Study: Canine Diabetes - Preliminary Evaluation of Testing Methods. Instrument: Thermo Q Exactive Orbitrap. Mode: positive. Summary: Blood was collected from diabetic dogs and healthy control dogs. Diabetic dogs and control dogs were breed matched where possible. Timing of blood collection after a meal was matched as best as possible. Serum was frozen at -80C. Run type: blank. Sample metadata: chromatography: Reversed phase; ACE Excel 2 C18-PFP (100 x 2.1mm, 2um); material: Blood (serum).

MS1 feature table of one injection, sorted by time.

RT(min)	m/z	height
6.40	77.9985	1.6e5
6.42	88.0757	2.0e5
6.43	185.6263	2.2e5
6.43	88.0757	2.1e5
6.44	123.0802	3.3e5
6.46	90.5041	9.4e4
6.47	90.5068	1.1e5
6.47	77.9985	1.9e5
6.48	212.1103	1.5e5
6.50	77.9985	2.4e5
6.50	150.0910	1.2e5
6.51	154.9898	6.8e5
6.51	97.5144	5.9e5
6.51	99.0138	4.1e5
6.51	172.9561	2.8e5
6.51	90.5067	1.5e5
6.53	140.1067	1.8e5
6.53	90.5067	1.2e5
6.54	88.0757	2.1e5
6.58	100.5100	3.3e5
6.58	77.9985	2.4e5
6.58	90.5481	1.0e5
6.58	88.0757	1.9e5
6.58	90.5064	1.3e5
6.58	159.1124	1.4e5
6.59	91.5237	1.6e5
6.60	88.0757	2.0e5
6.62	119.0490	2.5e5
6.62	99.0804	1.7e5
6.62	128.0542	1.4e5
6.62	438.4156	1.3e5
6.62	102.0060	9.6e4
6.63	134.0445	2.9e5
6.64	240.1798	3.0e5
6.64	212.1487	1.6e5
6.65	166.1223	1.1e5
6.65	190.9926	1.3e5
6.66	150.0910	2.6e5
6.67	90.5066	1.3e5
6.67	88.0757	2.2e5
6.67	77.9985	1.8e5
6.68	102.0604	1.0e5
6.69	236.1102	3.0e5
6.70	186.1847	1.6e5
6.71	234.1230	1.3e5
6.72	102.0062	1.0e5
6.73	77.9985	2.1e5
6.73	83.5169	1.2e5
6.73	152.1067	2.3e5
6.75	236.1102	5.1e5
6.76	247.1658	1.5e5
6.76	77.9985	1.7e5
6.76	90.5065	1.3e5
6.76	90.5027	1.0e5
6.77	73.5316	9.5e4
6.78	124.1119	1.4e5
6.79	77.9985	1.9e5
6.79	137.0957	9.7e4
6.79	240.1050	3.0e5
6.79	90.5067	1.5e5
6.79	83.5168	1.3e5
6.79	102.0545	1.0e5
6.80	143.0393	4.6e5
6.81	100.0288	3.6e5
6.81	180.1590	1.8e5
6.81	77.9985	2.0e5
6.82	170.1172	1.4e5
6.82	152.1277	1.4e5
6.82	102.0058	1.4e5
6.82	91.5237	1.8e5
6.84	77.9985	1.8e5
6.84	165.1126	1.4e5
6.84	83.5168	1.2e5
6.84	187.0938	9.6e4
6.86	99.0138	5.1e5
6.86	82.0221	3.5e5
6.86	266.1208	3.4e5
6.86	77.9986	3.1e5
6.86	90.5067	2.2e5
6.86	91.5044	1.0e5
6.86	88.5090	9.2e4
6.87	102.0078	1.0e5
6.87	211.0937	9.3e4
6.88	210.1119	2.2e5
6.88	85.0759	9.2e4
6.88	90.5498	9.1e4
6.90	82.0221	3.3e5
6.90	111.0436	3.7e5
6.90	129.0548	1.9e5
6.91	212.2059	3.9e5
6.92	83.5169	1.4e5
6.93	88.0757	2.3e5
6.93	183.0989	1.7e5
6.93	102.0621	1.3e5
6.94	141.8066	2.3e5
6.94	130.0650	2.2e5
6.94	83.5169	1.4e5
6.94	90.5498	1.0e5
6.95	82.0221	3.8e5
6.95	178.1222	4.7e5
6.97	88.0756	2.0e5
6.98	83.5169	1.3e5
7.01	83.5168	1.5e5
7.02	134.0444	2.4e5
7.02	183.0623	1.7e5
7.03	88.0757	2.2e5
7.03	147.0650	1.0e5
7.03	168.1016	1.0e5
7.04	134.0361	5.1e5
7.04	129.0547	2.8e5
7.04	111.0436	2.5e5
7.04	122.5281	1.0e5
7.04	77.9985	1.6e5
7.05	266.0111	1.8e5
7.05	268.0089	1.8e5
7.05	261.1301	4.6e5
7.05	83.5169	1.4e5
7.05	166.1223	9.2e4
7.06	239.1482	5.1e5
7.06	256.1747	3.9e5
7.06	208.1327	1.7e5
7.06	284.2061	1.5e5
7.06	136.0729	2.0e5
7.07	123.0401	1.1e5
7.08	77.9985	1.7e5
7.08	135.0438	1.0e5
7.08	113.0595	6.5e5
7.08	126.0386	3.3e5
7.09	83.5169	1.6e5
7.10	185.1279	1.2e5
7.10	88.0757	2.3e5
7.11	150.0911	2.3e5
7.11	77.9985	1.7e5
7.11	83.5169	1.7e5
7.12	180.1378	1.6e5
7.12	282.1156	1.7e5
7.13	91.5237	1.6e5
7.14	90.5481	1.2e5
7.14	73.5316	1.0e5
7.16	166.0860	2.2e5
7.16	184.0963	3.0e5
7.17	73.5316	9.5e4
7.17	77.9985	1.7e5
7.18	88.0756	2.2e5
7.18	82.0221	4.6e5
7.18	138.0911	9.5e4
7.20	83.5168	1.5e5
7.20	129.0544	1.3e5
7.22	203.0909	1.4e5
7.23	181.0830	4.1e5
7.23	141.0906	3.3e5
7.24	73.5316	1.0e5
7.24	82.0191	1.0e5
7.25	102.0071	1.7e5
7.25	83.5168	1.6e5
7.25	90.5068	1.5e5
7.26	178.1222	1.4e5
7.27	188.1276	1.0e5
7.28	77.9985	1.6e5
7.28	88.0756	2.3e5
7.28	102.0065	1.7e5
7.29	136.1119	6.2e5
7.30	95.0438	1.6e5
7.30	90.5067	1.6e5
7.31	83.5168	1.9e5
7.31	77.9985	1.5e5
7.31	88.0232	2.3e5
7.31	102.0063	1.8e5
7.32	300.2008	6.4e5
7.32	305.1562	3.6e5
7.32	283.1743	2.4e5
7.33	83.5168	1.6e5
7.33	73.5316	9.8e4
7.33	223.0934	2.2e5
7.33	139.1227	1.3e5
7.34	312.1260	9.7e4
7.34	192.1378	5.5e5
7.34	77.9985	1.7e5
7.35	88.0756	2.1e5
7.35	83.5168	1.8e5
7.36	148.0723	1.8e5
7.36	102.0606	1.9e5
7.36	222.0947	1.2e5
7.36	90.5481	1.1e5
7.36	73.5316	9.4e4
7.37	82.0221	4.6e5
7.37	302.1953	2.7e5
7.37	222.1482	1.4e5
7.38	73.5316	1.0e5
7.38	83.5169	1.9e5
7.38	77.9985	1.8e5
7.39	225.1092	1.9e5
7.40	73.5316	1.0e5
7.41	82.0221	4.6e5
7.41	95.0438	1.7e5
7.41	83.5168	1.5e5
7.44	113.0959	3.9e5
7.44	314.1799	1.1e5
7.44	83.5168	2.0e5
7.45	88.0757	2.5e5
